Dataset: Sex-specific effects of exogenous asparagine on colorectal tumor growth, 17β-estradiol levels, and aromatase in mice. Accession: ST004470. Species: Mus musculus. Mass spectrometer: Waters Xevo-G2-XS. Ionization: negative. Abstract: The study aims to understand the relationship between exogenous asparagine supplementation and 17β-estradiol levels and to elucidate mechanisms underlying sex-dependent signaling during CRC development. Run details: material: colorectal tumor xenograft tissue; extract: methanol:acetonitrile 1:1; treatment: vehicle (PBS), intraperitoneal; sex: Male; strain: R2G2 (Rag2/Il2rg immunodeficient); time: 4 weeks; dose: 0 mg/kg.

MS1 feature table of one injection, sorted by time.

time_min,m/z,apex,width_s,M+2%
0.26,248.974,1.0e4,3,-
0.35,141.021,1.2e4,3,-
0.35,199.028,1.1e4,2,-
0.35,90.011,2.0e4,3,-
0.36,184.053,9.2e3,3,-
0.37,182.038,2.2e4,3,-
0.37,281.169,2.0e4,2,-
0.37,248.978,1.4e4,9,-
0.37,489.285,9.0e3,3,6
0.38,188.988,1.5e4,3,-
0.38,93.010,1.2e4,2,-
0.38,430.979,1.0e4,3,-
0.38,368.983,4.8e5,3,-
0.38,412.974,8.9e4,3,-
0.38,133.043,5.2e4,3,-
0.38,330.984,3.2e4,3,-
0.38,380.983,1.9e4,3,-
0.38,335.064,1.8e4,3,-
0.38,119.026,1.7e4,4,-
0.38,337.044,1.3e4,3,-
0.38,349.006,1.2e4,3,-
0.38,394.982,1.1e4,3,-
0.38,379.258,1.0e4,3,-
0.38,377.076,8.6e3,3,7
0.39,172.993,5.4e5,3,3
0.39,280.987,4.7e4,3,-
0.39,135.973,1.9e4,4,5
0.39,344.986,8.4e3,3,-
0.39,187.008,8.3e3,3,-
0.40,421.234,4.5e4,3,6
0.40,180.992,3.3e4,3,-
0.40,230.990,6.7e4,3,-
0.40,293.184,3.9e4,3,-
0.40,130.994,2.4e4,3,-
0.40,279.167,1.5e4,3,-
0.40,194.990,1.3e4,3,-
0.40,337.211,1.1e4,3,-
0.40,333.013,8.7e3,3,-
0.40,244.988,8.4e3,3,-
0.41,265.154,1.5e5,3,4
0.41,309.179,3.4e4,3,-
0.41,168.991,1.4e4,3,-
0.41,465.315,1.9e6,3,4
0.41,321.050,3.2e5,3,-
0.41,465.703,2.6e4,2,-
0.41,463.297,1.9e4,3,-
0.41,465.819,9.1e3,2,-
0.41,381.238,8.3e3,3,10
0.42,473.291,5.0e5,3,2
0.42,209.071,2.0e5,3,7
0.42,353.207,2.5e4,3,7
0.42,242.016,2.0e4,4,-
0.43,126.906,2.5e4,3,-
0.43,397.232,1.6e4,3,7
0.43,479.291,9.2e3,3,-
0.43,253.023,8.0e3,3,-
0.43,248.974,1.1e4,6,-
0.44,339.207,7.2e5,3,3
0.44,213.967,3.5e4,3,9
0.45,325.191,1.5e6,3,3
0.45,212.006,6.1e5,3,-
0.45,325.515,2.3e4,2,-
0.45,417.216,1.1e4,3,8
0.45,441.258,8.4e3,3,9
0.45,248.978,9.7e3,4,-
0.46,311.174,1.5e6,3,3
0.46,183.013,2.4e4,3,6
0.46,311.492,2.4e4,2,-
0.46,249.152,1.3e4,3,-
0.46,240.001,1.2e4,3,-
0.46,297.159,4.4e5,2,4
0.47,315.141,1.3e4,3,-
0.47,293.147,1.1e4,2,-
0.47,323.174,8.1e3,3,-
0.47,144.992,8.9e3,4,-
0.47,292.987,8.2e3,3,-
0.48,283.115,9.9e3,3,-
0.48,825.120,1.0e4,3,-
0.48,114.937,8.4e3,5,-
0.49,699.089,1.9e4,3,-
0.49,242.989,8.7e3,3,-
0.49,663.534,7.0e4,2,-
0.49,665.548,4.8e4,2,24
0.49,661.517,3.4e4,2,-
0.49,677.549,2.7e4,2,-
0.49,651.532,2.5e4,2,-
0.49,679.563,2.2e4,2,25
0.49,641.102,2.0e4,2,19
0.49,653.546,1.8e4,3,-
0.49,625.069,1.4e4,2,22
0.49,675.534,1.4e4,2,-
0.49,689.548,1.3e4,2,-
0.49,192.985,1.3e4,5,-
0.49,701.076,1.2e4,2,22
0.49,687.531,9.0e3,2,-
0.49,569.156,8.5e3,2,27
0.49,685.517,8.1e3,2,-
0.50,637.517,4.9e4,2,-
0.50,639.531,3.6e4,2,11
0.50,543.066,2.4e4,2,-
0.50,635.500,1.5e4,2,-
0.50,611.496,8.7e3,2,-
0.51,599.072,9.9e3,2,-
0.51,485.078,2.3e5,1,-
0.51,212.076,1.2e5,5,-
0.51,387.041,2.8e4,1,11
0.51,548.073,2.1e4,1,-
0.51,237.054,1.1e4,2,-
0.51,223.031,1.1e4,2,-
0.51,546.049,1.1e4,1,-
0.51,591.052,1.0e4,1,-
0.53,392.040,1.2e4,6,-
0.53,330.050,9.4e4,2,-
0.54,295.154,3.2e4,3,-
0.54,224.026,2.2e4,3,-
0.54,927.760,8.4e3,3,-
0.54,223.028,1.4e5,2,-
0.54,692.617,4.7e4,3,-
0.54,239.057,3.9e4,2,-
0.54,690.600,2.6e4,3,-
0.54,706.630,1.8e4,3,-
0.54,185.109,1.8e4,2,-
0.54,374.242,1.4e4,3,-
0.54,646.610,1.4e4,3,-
0.54,704.615,9.8e3,3,-
0.54,708.645,9.0e3,3,-
0.54,644.594,8.8e3,3,-
0.55,211.132,8.2e4,3,-
0.55,191.107,4.7e4,3,-
0.55,167.143,3.4e4,3,-
0.55,247.043,2.6e4,2,-
0.55,694.630,2.1e4,3,19
0.55,225.023,1.3e4,3,-
0.55,538.517,1.2e4,3,-
0.55,158.059,8.4e3,2,-
0.55,582.511,2.0e5,3,21
0.55,580.493,4.7e4,3,-
0.55,325.076,3.3e4,2,-
0.55,284.091,9.5e3,2,-
0.56,596.524,5.7e4,3,24
0.56,536.503,5.6e4,3,-
0.56,401.290,4.8e4,2,7
0.56,281.247,3.7e4,2,-
0.56,165.977,3.1e4,2,10
0.56,177.091,2.0e4,2,-
0.56,594.506,1.5e4,3,-
0.56,534.487,1.5e4,3,-
0.56,554.477,1.0e4,2,-
0.56,207.137,8.1e3,2,-
0.56,415.305,3.7e4,2,-
0.56,399.274,3.6e4,2,-
0.56,241.106,3.3e4,2,-
0.56,279.232,3.2e4,3,-
0.56,413.289,3.1e4,2,-
0.56,255.232,9.4e3,2,-
0.56,165.090,8.4e3,1,-
0.57,239.126,1.1e5,2,-
0.57,195.136,1.0e5,2,-
0.58,207.010,9.8e3,3,-
0.59,110.974,4.2e4,5,5
0.59,599.498,4.0e4,3,23
0.59,597.481,8.9e3,2,-
0.59,709.605,1.2e4,3,-
0.60,251.056,3.7e4,3,-
0.60,138.017,2.9e4,3,-
0.60,248.971,8.3e3,8,-
0.60,435.247,1.9e4,4,-
0.60,474.359,1.4e4,2,11
0.60,944.750,9.5e3,3,-
0.61,185.025,1.8e4,5,-
0.61,472.342,1.0e4,2,-
0.61,150.000,3.2e5,2,4
0.61,121.027,5.3e4,2,-
0.61,295.225,1.5e4,2,-
0.62,393.372,1.6e4,2,-
0.62,297.240,1.1e4,3,-
0.62,395.386,9.7e3,2,-
0.62,293.209,9.1e3,2,-
0.62,171.137,8.3e3,2,-
0.62,365.338,6.1e4,2,-
0.62,367.357,5.6e4,2,-
0.62,335.292,4.1e4,2,-
0.62,359.294,2.2e4,2,-
0.62,363.325,1.8e4,2,-
0.62,357.278,1.3e4,2,-
0.62,434.233,1.2e4,2,-
0.63,331.263,6.6e5,2,-
0.63,337.309,7.4e4,2,-
0.63,339.324,4.5e4,1,-
0.63,269.210,3.7e4,2,-
0.63,333.275,3.1e4,1,-
0.63,355.261,1.4e4,2,-
0.63,410.235,1.4e4,2,-
0.63,309.277,1.9e5,2,-
0.63,311.293,2.1e4,2,-
0.63,751.525,2.1e4,2,-
0.63,749.510,9.9e3,2,-
0.63,477.262,9.6e3,1,-
0.64,305.246,7.1e5,2,-
0.64,307.264,1.3e5,3,-
